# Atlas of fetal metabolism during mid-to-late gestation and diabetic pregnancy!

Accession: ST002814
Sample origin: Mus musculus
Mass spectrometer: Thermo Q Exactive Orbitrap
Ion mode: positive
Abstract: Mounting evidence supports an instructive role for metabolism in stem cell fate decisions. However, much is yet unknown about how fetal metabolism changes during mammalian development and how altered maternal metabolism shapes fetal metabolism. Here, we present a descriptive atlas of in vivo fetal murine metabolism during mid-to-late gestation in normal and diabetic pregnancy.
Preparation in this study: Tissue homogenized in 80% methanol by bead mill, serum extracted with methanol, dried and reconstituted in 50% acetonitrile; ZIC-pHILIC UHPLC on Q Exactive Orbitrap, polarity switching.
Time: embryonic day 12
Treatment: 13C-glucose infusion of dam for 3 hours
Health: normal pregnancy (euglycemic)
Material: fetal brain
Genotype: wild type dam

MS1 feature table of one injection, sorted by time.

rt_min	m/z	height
4.53	204.084	1.5e5
4.53	240.108	1.3e5
4.53	132.111	9.8e4
4.53	154.990	9.7e4
4.53	206.049	8.6e4
4.53	190.082	8.5e4
4.53	382.199	8.3e4
4.53	165.086	8.2e4
4.53	204.078	8.1e4
4.53	342.310	6.5e4
4.53	350.191	5.4e4
4.53	514.310	5.2e4
4.53	205.047	5.1e4
4.53	144.120	4.0e4
4.53	144.107	4.0e4
4.53	253.128	3.8e4
4.53	152.070	3.3e4
4.53	144.055	2.6e4
4.53	247.047	2.4e4
4.53	174.054	2.1e4
4.53	420.192	1.8e4
4.59	204.138	1.9e5
4.59	145.049	1.3e5
4.59	187.107	1.2e5
4.59	102.066	9.3e4
4.59	102.091	7.8e4
4.59	100.111	7.0e4
4.59	111.055	6.5e4
4.59	261.120	5.8e4
4.59	206.108	5.5e4
4.59	244.089	5.2e4
4.59	184.058	4.6e4
4.59	256.096	3.4e4
4.59	321.041	2.9e4
4.59	107.967	2.5e4
4.59	81.045	2.3e4
4.64	132.085	1.7e5
4.64	241.079	1.1e5
4.64	206.052	1.0e5
4.64	206.208	9.4e4
4.64	126.077	7.1e4
4.64	122.069	5.1e4
4.64	330.169	4.4e4
4.64	319.053	3.9e4
4.64	373.162	3.8e4
4.64	207.126	3.8e4
4.69	204.109	2.3e5
4.69	186.112	2.0e5
4.69	132.096	1.6e5
4.69	118.050	1.0e5
4.69	209.068	8.1e4
4.69	204.355	6.5e4
4.69	414.128	4.4e4
4.69	214.126	4.0e4
4.69	203.889	3.7e4
4.75	204.106	1.8e5
4.75	204.146	9.8e4
4.75	217.117	8.5e4
4.75	204.096	6.1e4
4.75	320.180	5.2e4
4.75	252.048	3.0e4
4.80	321.201	1.9e5
4.80	445.163	1.3e5
4.80	211.068	1.2e5
4.80	119.093	7.9e4
4.80	286.096	7.5e4
4.80	193.154	7.4e4
4.80	323.207	5.5e4
4.80	102.055	5.1e4
4.80	274.175	3.4e4
4.86	150.064	1.5e5
4.86	150.037	1.4e5
4.86	176.139	1.1e5
4.86	388.188	7.1e4
4.86	288.191	6.2e4
4.86	418.137	5.3e4
4.86	150.083	4.9e4
4.86	257.073	4.7e4
4.86	280.138	4.6e4
4.86	514.267	3.4e4
4.91	291.069	2.2e5
4.91	204.043	2.2e5
4.91	150.053	1.7e5
4.91	150.052	1.3e5
4.91	392.147	1.2e5
4.91	151.057	1.2e5
4.91	150.009	1.1e5
4.91	235.080	9.8e4
4.91	150.077	9.1e4
4.91	204.197	8.4e4
4.91	151.055	7.8e4
4.91	150.049	5.6e4
4.91	194.022	4.9e4
4.91	252.162	4.0e4
4.91	205.086	4.0e4
4.91	201.086	4.0e4
4.91	202.118	3.6e4
4.91	372.149	3.3e4
4.91	159.076	2.9e4
4.91	91.286	1.8e4
